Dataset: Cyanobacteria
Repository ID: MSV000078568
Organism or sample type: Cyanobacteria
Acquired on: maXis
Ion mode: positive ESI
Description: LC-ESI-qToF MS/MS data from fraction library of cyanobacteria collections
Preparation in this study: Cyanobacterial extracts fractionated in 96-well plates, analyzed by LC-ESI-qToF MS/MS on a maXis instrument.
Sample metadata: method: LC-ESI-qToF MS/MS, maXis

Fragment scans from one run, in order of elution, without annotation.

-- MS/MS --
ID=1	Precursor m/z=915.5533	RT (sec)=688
#peak_mz	RelativeIntensity
494.698	184
497.446	116
523.462	69
524.467	58
580.417	62
779.778	1000
780.783	448
781.787	136
782.792	69
913.838	157

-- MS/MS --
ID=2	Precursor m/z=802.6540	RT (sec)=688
#peak_mz	RelativeIntensity
159.007	321
296.179	314
339.385	327
523.466	1000
636.539	314
786.857	314
799.726	547
799.846	371
800.744	453
800.842	478

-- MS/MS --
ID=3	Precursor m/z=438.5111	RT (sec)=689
#peak_mz	RelativeIntensity
149.024	755
158.963	887
200.080	887
227.979	1000
266.297	774
391.352	868
406.737	830
417.211	868
435.382	774
436.242	793

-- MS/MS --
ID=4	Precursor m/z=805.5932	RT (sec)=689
#peak_mz	RelativeIntensity
170.158	322
265.250	263
313.263	345
339.292	351
354.137	339
523.325	900
524.323	655
802.634	930
803.468	486
803.636	1000

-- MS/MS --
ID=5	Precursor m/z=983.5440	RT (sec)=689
#peak_mz	RelativeIntensity
497.300	187
522.597	133
523.320	159
524.336	100
537.298	111
779.560	1000
780.564	447
781.572	215
937.524	154
938.527	138

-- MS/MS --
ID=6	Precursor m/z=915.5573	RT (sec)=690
#peak_mz	RelativeIntensity
226.953	57
469.324	73
494.565	69
495.573	74
497.309	83
523.325	121
591.255	60
779.562	1000
780.568	448
781.571	196

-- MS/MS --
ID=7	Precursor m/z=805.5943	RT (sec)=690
#peak_mz	RelativeIntensity
265.243	209
313.275	235
339.290	179
495.294	188
501.338	188
523.326	707
524.327	330
802.634	1000
803.473	321
803.639	468

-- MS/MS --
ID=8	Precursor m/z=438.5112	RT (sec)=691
#peak_mz	RelativeIntensity
133.099	1000
214.253	833
285.300	833
304.967	881
417.379	881

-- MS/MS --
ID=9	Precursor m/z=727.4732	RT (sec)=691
#peak_mz	RelativeIntensity
184.891	379
198.998	388
308.173	379
320.865	431
682.689	448
685.425	862
723.513	543
723.595	448
724.471	543
725.591	1000

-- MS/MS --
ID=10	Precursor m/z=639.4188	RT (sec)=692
#peak_mz	RelativeIntensity
185.136	63
270.315	65
311.295	70
522.606	66
635.435	62
636.669	81
636.711	65
637.469	80
637.529	78
639.409	1000

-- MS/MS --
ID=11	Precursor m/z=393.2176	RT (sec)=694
#peak_mz	RelativeIntensity
129.170	776
173.126	857
227.016	1000
275.278	959
317.217	959
391.306	612
391.389	877
391.441	714

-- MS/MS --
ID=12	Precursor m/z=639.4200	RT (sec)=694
#peak_mz	RelativeIntensity
130.053	742
227.007	672
246.166	759
311.387	776
364.426	1000
439.454	672
569.462	742
575.355	983
607.068	776
621.686	690

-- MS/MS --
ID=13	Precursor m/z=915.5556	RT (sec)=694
#peak_mz	RelativeIntensity
494.705	151
495.707	140
497.447	102
523.471	63
523.760	62
591.431	209
592.425	50
779.780	1000
780.785	508
781.793	116

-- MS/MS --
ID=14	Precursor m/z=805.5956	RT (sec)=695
#peak_mz	RelativeIntensity
201.126	66
227.012	65
339.382	211
501.482	77
523.468	1000
524.470	397
525.474	157
802.862	210
803.687	74
803.872	100

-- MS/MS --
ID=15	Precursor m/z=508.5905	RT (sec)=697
#peak_mz	RelativeIntensity
372.259	712
407.372	780
421.342	864
437.353	695
470.546	678
496.468	695
505.038	695
505.472	661
506.385	763
506.703	1000

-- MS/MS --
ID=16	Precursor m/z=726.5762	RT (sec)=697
#peak_mz	RelativeIntensity
227.022	490
414.304	480
456.950	510
472.476	471
474.485	461
501.519	589
522.330	441
556.607	500
657.565	490
685.628	1000

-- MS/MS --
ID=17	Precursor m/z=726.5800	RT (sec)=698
#peak_mz	RelativeIntensity
177.051	400
221.132	393
227.016	428
251.066	393
444.431	821
452.651	357
466.536	371
472.480	600
627.428	421
685.624	1000

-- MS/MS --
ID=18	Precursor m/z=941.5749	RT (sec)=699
#peak_mz	RelativeIntensity
494.693	180
494.723	139
522.742	616
523.464	196
523.748	308
524.746	129
779.775	131
805.804	1000
806.809	782
807.811	224

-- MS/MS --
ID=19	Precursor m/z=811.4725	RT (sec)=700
#peak_mz	RelativeIntensity
273.250	319
535.418	339
555.367	308
581.404	308
583.414	409
589.637	498
807.809	1000
808.811	915
809.666	650
809.829	405

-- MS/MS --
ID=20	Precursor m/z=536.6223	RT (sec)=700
#peak_mz	RelativeIntensity
132.005	812
138.166	587
266.037	787
304.984	587
326.957	575
482.664	562
493.683	562
494.657	950
509.497	537
534.705	1000

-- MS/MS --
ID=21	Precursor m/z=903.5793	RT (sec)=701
#peak_mz	RelativeIntensity
503.384	303
537.398	507
538.406	1000
539.407	454
565.398	720
607.423	361
625.434	965
835.685	477
837.704	598
838.706	362

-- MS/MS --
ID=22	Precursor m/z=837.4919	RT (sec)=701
#peak_mz	RelativeIntensity
173.127	207
227.014	207
299.278	139
329.115	155
581.396	775
582.401	122
583.410	588
584.411	293
835.687	1000
835.859	121

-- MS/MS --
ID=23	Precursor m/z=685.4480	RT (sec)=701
#peak_mz	RelativeIntensity
227.012	74
259.155	83
448.005	67
474.373	77
519.942	94
553.191	73
644.015	76
664.703	76
683.621	1000
683.722	164

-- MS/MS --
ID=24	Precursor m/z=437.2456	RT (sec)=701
#peak_mz	RelativeIntensity
164.871	686
300.285	571
320.956	614
371.262	857
389.300	686
434.326	843
434.403	743
435.264	829
435.308	628
435.336	1000

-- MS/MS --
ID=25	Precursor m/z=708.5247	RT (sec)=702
#peak_mz	RelativeIntensity
439.326	207
495.401	1000
496.409	315
551.476	673
552.484	185
607.552	162
608.553	125
663.633	591
664.640	295
705.675	189

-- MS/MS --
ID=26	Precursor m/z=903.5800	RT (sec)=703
#peak_mz	RelativeIntensity
503.243	369
537.244	410
538.256	803
565.242	695
582.273	355
607.253	408
625.264	1000
835.457	358
837.471	511
838.482	377

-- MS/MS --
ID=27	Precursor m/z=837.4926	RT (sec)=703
#peak_mz	RelativeIntensity
173.077	616
226.950	469
270.984	170
299.193	128
581.235	785
582.231	290
583.247	524
584.254	284
585.255	232
835.458	1000

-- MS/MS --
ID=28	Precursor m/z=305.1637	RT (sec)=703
#peak_mz	RelativeIntensity
91.052	697
217.049	757
235.135	606
282.719	560
287.107	606
288.714	591
289.157	879
303.107	1000
303.147	788

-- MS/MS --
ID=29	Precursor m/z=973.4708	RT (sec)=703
#peak_mz	RelativeIntensity
226.949	232
315.103	255
583.254	218
702.836	230
835.453	303
836.454	362
837.474	1000
839.476	337
906.453	224
973.460	209

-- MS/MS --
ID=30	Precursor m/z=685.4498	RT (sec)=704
#peak_mz	RelativeIntensity
664.627	269
683.609	1000
